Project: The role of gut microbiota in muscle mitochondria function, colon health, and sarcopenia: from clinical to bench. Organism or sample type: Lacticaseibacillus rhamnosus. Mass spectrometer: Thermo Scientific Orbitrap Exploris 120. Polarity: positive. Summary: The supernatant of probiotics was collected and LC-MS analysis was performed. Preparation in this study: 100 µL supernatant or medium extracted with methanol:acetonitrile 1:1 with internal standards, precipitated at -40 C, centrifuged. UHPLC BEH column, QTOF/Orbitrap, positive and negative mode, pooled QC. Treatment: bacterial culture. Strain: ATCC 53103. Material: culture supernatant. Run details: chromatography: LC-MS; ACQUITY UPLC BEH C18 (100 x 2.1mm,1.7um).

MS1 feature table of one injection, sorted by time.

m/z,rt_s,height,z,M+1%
1007.0,207,3.4e6,1,42
773.0,207,3.2e6,1,28
838.0,207,2.4e6,1,20
855.0,207,2.3e6,1,35
756.0,207,2.3e6,-,-
826.0,207,2.3e6,1,38
1031.0,207,2.1e6,1,30
802.0,207,2.0e6,-,-
568.5,207,2.0e6,-,-
498.0,207,1.9e6,-,-
799.5,207,1.8e6,-,-
908.0,207,1.8e6,-,-
285.0,207,1.5e6,-,-
920.0,207,1.4e6,-,-
741.4,207,1.4e6,-,-
665.0,207,1.3e6,-,-
1002.0,207,1.3e6,-,-
922.5,207,1.3e6,-,-
1089.0,207,1.2e6,-,-
770.5,207,1.2e6,-,-
788.0,207,1.2e6,-,-
811.4,207,1.2e6,-,-
720.5,207,1.2e6,-,-
893.5,207,1.2e6,-,-
606.5,207,1.1e6,-,-
852.5,207,1.1e6,-,-
706.0,207,1.1e6,-,-
934.5,207,1.1e6,-,-
747.0,207,1.0e6,-,-
870.0,207,9.8e5,-,-
759.0,207,9.7e5,-,-
911.0,207,9.6e5,-,-
647.4,207,9.3e5,-,-
255.0,207,9.2e5,-,-
829.0,207,8.9e5,-,-
1113.0,207,8.5e5,-,-
802.5,207,8.3e5,-,-
554.0,207,8.1e5,-,-
718.0,207,8.0e5,-,-
843.5,207,8.0e5,-,-
905.5,207,7.9e5,-,-
524.5,207,7.7e5,-,-
975.5,207,7.0e5,-,-
925.5,207,6.7e5,-,-
1054.9,207,6.3e5,-,-
831.5,207,6.2e5,-,-
858.0,207,6.2e5,-,-
498.5,207,5.9e5,-,-
84.6,207,5.9e5,-,-
659.4,207,5.8e5,-,-
817.0,207,5.3e5,-,-
808.9,207,4.4e6,1,16
662.0,207,3.8e6,1,17
580.0,207,3.7e6,-,-
674.0,207,3.2e6,-,-
890.9,207,2.7e6,1,21
715.0,207,2.7e6,-,-
744.0,207,2.7e6,-,-
633.0,207,2.4e6,1,17
732.5,207,2.4e6,-,-
691.5,207,2.1e6,-,-
744.5,207,2.1e6,-,-
650.5,207,2.0e6,1,15
415.0,207,2.0e6,-,-
591.9,207,2.0e6,-,-
527.5,207,2.0e6,-,-
703.5,207,1.9e6,-,-
814.5,207,1.8e6,-,-
550.9,207,1.8e6,-,-
473.0,207,1.8e6,-,-
826.5,207,1.8e6,-,-
580.5,207,1.7e6,-,-
509.9,207,1.7e6,-,-
797.0,207,1.7e6,-,-
773.5,207,1.6e6,-,-
867.5,207,1.6e6,-,-
662.5,207,1.6e6,-,-
761.5,207,1.4e6,-,-
145.0,207,1.4e6,-,-
896.5,207,1.4e6,-,-
902.1,207,1.4e6,-,-
879.0,207,1.3e6,-,-
879.5,207,1.3e6,-,-
75.4,207,1.2e6,-,-
855.5,207,1.2e6,-,-
391.0,207,1.1e6,-,-
908.5,207,1.1e6,-,-
972.9,207,1.1e6,-,-
838.5,207,1.0e6,-,-
849.9,207,1.0e6,-,-
961.0,207,8.5e5,-,-
1031.5,207,8.3e5,-,-
78.1,207,6.5e5,-,-
978.5,207,6.3e5,-,-
894.0,207,6.2e5,-,-
612.0,207,5.8e5,-,-
931.9,207,5.7e5,-,-
1002.5,207,5.4e5,-,-
492.0,208,6.6e6,1,14
574.0,208,6.3e6,1,23
410.0,208,5.9e6,-,-
656.0,208,4.2e6,1,33
176.0,208,4.1e6,-,-
644.9,208,4.1e6,1,15
726.9,208,3.6e6,1,21
738.0,208,2.8e6,1,26
497.0,208,2.7e6,-,-
609.5,208,2.1e6,-,-
154.1,208,2.0e6,-,-
621.5,208,1.8e6,-,-
597.5,208,1.6e6,-,-
556.5,208,1.5e6,-,-
539.5,208,1.4e6,-,-
820.1,208,1.4e6,-,-
785.5,208,1.4e6,-,-
797.5,208,1.3e6,-,-
767.9,208,1.2e6,-,-
715.5,208,1.2e6,-,-
685.9,208,1.2e6,-,-
638.5,208,1.1e6,-,-
661.0,208,9.4e5,-,-
136.0,208,8.7e5,-,-
357.0,208,8.2e5,-,-
633.4,208,7.7e5,-,-
743.0,208,7.4e5,-,-
233.1,208,7.3e5,-,-
920.5,208,6.6e5,-,-
779.9,208,6.2e5,-,-
242.0,208,6.1e5,-,-
850.4,208,6.0e5,-,-
944.4,208,5.7e5,-,-
809.5,208,5.3e5,-,-
246.0,209,6.1e6,-,-
120.1,209,5.5e6,-,-
562.9,209,3.3e6,1,13
579.0,209,1.8e6,-,-
286.0,209,1.3e6,-,-
268.0,209,1.2e6,-,-
832.9,209,1.1e6,-,-
756.4,209,1.1e6,-,-
305.1,209,1.0e6,-,-
699.3,209,9.9e5,1,28
387.1,209,8.8e5,-,-
469.1,209,7.7e5,-,-
514.0,209,7.4e5,-,-
781.3,209,6.1e5,-,-
738.9,209,6.0e5,-,-
551.4,209,5.2e5,-,-
861.9,209,5.0e5,-,-
250.9,209,3.5e6,-,-
333.0,209,3.1e6,-,-
480.9,209,2.5e6,-,-
398.9,209,2.5e6,-,-
680.3,209,1.2e6,-,-
102.1,209,1.2e6,-,-
668.9,209,1.0e6,-,-
392.0,209,8.9e5,-,-
520.9,209,8.0e5,-,-
750.9,209,7.3e5,-,-
586.9,209,7.2e5,-,-
250.1,209,7.1e5,-,-
456.0,209,6.8e5,-,-
310.0,209,6.2e5,-,-
602.9,209,5.4e5,-,-
598.3,210,1.9e6,1,31
316.9,210,1.8e6,-,-
200.1,210,1.6e6,-,-
266.1,210,1.2e6,-,-
438.9,210,6.4e5,-,-
504.9,210,5.2e5,-,-
389.2,211,4.5e6,-,-
125.0,211,2.5e6,-,-
211.0,211,8.9e5,-,-
219.1,211,6.2e5,-,-
422.9,211,6.0e5,-,-
265.1,211,2.7e6,-,-
197.1,211,1.6e6,-,-
234.9,211,1.4e6,-,-
274.9,211,1.1e6,-,-
168.9,211,5.1e5,-,-
282.2,212,1.5e6,-,-
199.1,212,1.5e6,-,-
336.1,212,8.0e5,-,-
345.2,212,6.5e5,-,-
525.2,212,5.8e5,1,31
203.1,212,5.7e5,-,-
247.1,212,5.0e5,-,-
260.2,213,7.9e6,1,18
227.1,213,1.3e6,-,-
371.2,213,1.1e6,-,-
181.1,213,9.5e5,-,-
341.2,213,6.9e5,-,-
198.1,213,5.8e5,-,-
144.1,213,3.2e6,-,-
263.1,213,1.3e6,1,30
410.2,213,9.0e5,-,-
388.2,214,2.7e6,-,-
292.2,214,2.3e6,1,30
430.2,214,1.6e6,1,23
744.4,214,9.0e5,1,35
330.1,214,7.7e5,-,-
549.2,214,7.5e5,-,-
426.2,214,7.4e5,-,-
527.2,214,6.0e5,1,31
461.2,214,5.9e5,-,-
223.1,214,5.2e5,-,-
245.1,214,5.0e5,-,-
182.1,215,4.3e6,-,-
76.0,215,3.7e6,-,-
314.1,215,3.2e6,-,-
175.1,215,2.4e6,-,-
301.1,215,2.2e6,-,-
479.2,215,1.7e6,1,19
307.1,215,1.7e6,1,29
323.1,215,1.5e6,-,-
266.1,215,1.5e6,-,-
901.4,215,8.8e5,1,58
611.3,215,8.7e5,1,27
316.1,215,8.2e5,-,-
561.3,215,6.1e5,-,-
214.1,215,6.0e5,-,-
457.2,215,5.2e5,-,-
708.3,215,5.1e5,-,-
513.3,215,7.2e6,1,27
394.2,215,4.6e6,1,18
576.3,215,4.1e6,1,27
727.3,215,2.9e6,1,31
176.1,215,2.5e6,-,-
544.3,215,2.3e6,-,-
801.4,215,2.1e6,1,45
588.2,215,2.0e6,1,23
582.2,215,1.9e6,1,22
451.2,215,1.9e6,1,25
257.2,215,1.5e6,-,-
554.3,215,1.5e6,1,25
705.3,215,1.2e6,1,32
749.3,215,9.9e5,1,34
319.2,215,7.6e5,-,-
385.2,215,7.4e5,-,-
624.3,215,6.9e5,1,26
416.2,215,6.7e5,-,-
604.3,215,6.7e5,-,-
117.1,215,6.4e5,-,-
670.3,215,5.8e5,-,-
149.0,216,3.1e6,-,-
210.0,216,3.0e6,-,-
204.0,216,2.9e6,-,-
372.2,216,2.4e6,1,16
75.0,216,2.2e6,-,-
74.0,216,1.8e6,-,-
196.1,216,1.6e6,-,-
397.0,216,1.1e6,-,-
375.1,216,1.1e6,-,-
584.1,216,8.3e5,-,-
361.2,216,7.7e5,-,-
124.0,216,5.2e5,-,-
635.3,217,7.5e6,1,27
365.1,217,6.2e6,1,13
247.1,217,2.0e6,-,-
657.3,217,1.1e6,1,33
381.1,217,6.8e5,-,-
552.1,217,6.7e5,1,17
360.1,217,5.7e5,-,-
678.3,217,5.7e5,-,-
613.3,217,2.6e6,1,60
230.1,217,2.6e6,-,-
309.1,217,2.1e6,-,-
331.1,217,1.4e6,-,-
284.1,217,1.4e6,-,-
755.4,217,1.2e6,1,34
305.1,217,9.9e5,-,-
291.1,217,9.5e5,-,-
348.2,217,9.5e5,-,-
225.1,217,9.0e5,-,-
651.2,217,8.4e5,1,34
683.3,217,7.3e5,-,-
273.1,217,7.3e5,-,-
362.2,217,5.3e5,-,-
518.2,217,5.1e5,-,-
853.4,218,4.8e6,1,44
211.1,218,3.4e6,1,18
450.3,218,3.2e6,-,-
216.1,218,2.1e6,-,-
875.4,218,1.3e6,-,-
300.2,218,9.8e5,-,-
353.1,218,8.1e5,-,-
831.4,218,7.9e5,1,49
331.2,218,7.7e5,-,-
192.1,218,6.7e5,-,-
848.4,218,6.5e5,1,49
255.1,218,6.5e5,-,-
256.1,218,5.7e5,-,-
926.5,218,5.7e5,1,46
578.3,219,3.0e6,-,-
753.4,219,2.9e6,1,42
876.4,219,2.6e6,1,46
160.1,219,2.1e6,-,-
775.4,219,1.7e6,1,46
358.2,219,1.5e6,-,-
556.3,219,1.4e6,-,-
1013.5,219,1.3e6,1,45
412.2,219,8.9e5,1,23
898.4,219,6.9e5,1,31
735.3,219,6.5e5,-,-
528.3,219,6.0e5,-,-
543.2,219,5.2e5,-,-
521.2,219,4.4e6,1,25
229.1,219,3.9e6,-,-
180.1,219,2.5e6,-,-
499.2,219,1.9e6,1,24
315.2,219,1.1e6,-,-
288.2,219,8.9e5,-,-
537.2,219,8.0e5,-,-
244.6,219,7.9e5,-,-
325.1,219,7.9e5,-,-
506.3,219,7.2e5,-,-
326.2,219,6.5e5,-,-
455.2,220,2.5e6,-,-
264.1,220,2.1e6,-,-
144.1,220,1.7e6,-,-
286.1,220,1.7e6,1,12
488.3,220,1.3e6,-,-
546.8,220,1.2e6,-,-
1070.5,220,9.5e5,1,61
547.3,220,6.8e5,-,-
554.7,220,5.1e5,-,-
436.2,220,5.0e5,-,-
86.1,221,6.8e6,-,-
235.1,221,2.7e6,-,-
88.0,221,2.1e6,-,-
253.1,221,1.9e6,-,-
304.1,221,1.7e6,-,-
345.2,221,1.4e6,1,16
734.3,221,1.1e6,-,-
251.1,221,1.0e6,-,-
679.4,221,8.2e5,1,38
550.1,221,7.5e5,-,-
177.0,221,6.5e5,-,-
155.0,221,5.8e5,-,-
209.1,221,5.4e5,-,-
133.1,221,7.7e6,1,5
600.2,221,3.4e6,1,24
409.2,221,2.8e6,-,-
642.3,221,1.7e6,1,33
472.2,221,1.4e6,1,37
414.3,221,1.4e6,-,-
410.2,221,1.4e6,1,19
241.1,221,1.2e6,-,-
583.2,221,1.1e6,1,22
564.2,221,1.0e6,-,-
454.2,221,9.9e5,-,-
664.3,221,9.6e5,1,34
712.4,221,9.0e5,-,-
616.2,221,8.5e5,-,-
72.1,221,7.9e5,-,-
778.4,221,4.8e5,-,-
375.2,222,4.7e6,1,21
182.1,222,4.3e6,1,22
622.3,222,2.8e6,1,37
622.8,222,2.2e6,1,15
542.3,222,1.9e6,-,-
633.3,222,1.8e6,-,-
267.1,222,1.2e6,-,-
170.1,222,1.1e6,-,-
337.1,222,9.5e5,-,-
596.3,222,9.2e5,1,32
691.3,222,9.1e5,1,36
239.1,222,5.6e5,-,-
476.2,222,5.6e5,-,-
205.1,222,5.0e5,-,-
168.1,223,5.3e6,-,-
318.1,223,5.3e6,1,14
110.1,223,4.1e6,1,6
545.2,223,3.6e6,1,29
417.2,223,2.1e6,-,-
357.2,223,1.6e6,-,-
389.2,223,1.1e6,1,16
633.8,223,1.1e6,-,-
187.1,223,9.8e5,-,-
396.2,223,8.2e5,-,-
220.1,223,7.1e5,-,-
196.1,223,6.0e5,-,-
760.4,223,5.1e5,1,62
243.1,223,6.8e6,-,-
146.1,223,6.4e6,-,-
485.2,223,4.8e6,-,-
507.2,223,4.6e6,1,28
231.1,223,4.1e6,1,11
282.1,223,3.8e6,1,10
813.4,223,3.6e6,1,42
423.2,223,3.2e6,1,23
344.2,223,3.0e6,-,-
626.3,223,2.3e6,1,36
301.1,223,2.2e6,-,-
648.3,223,1.9e6,1,37
259.1,223,1.8e6,-,-
398.2,223,1.8e6,1,15
523.2,223,1.3e6,1,20
835.4,223,1.1e6,1,42
661.3,223,1.0e6,1,30
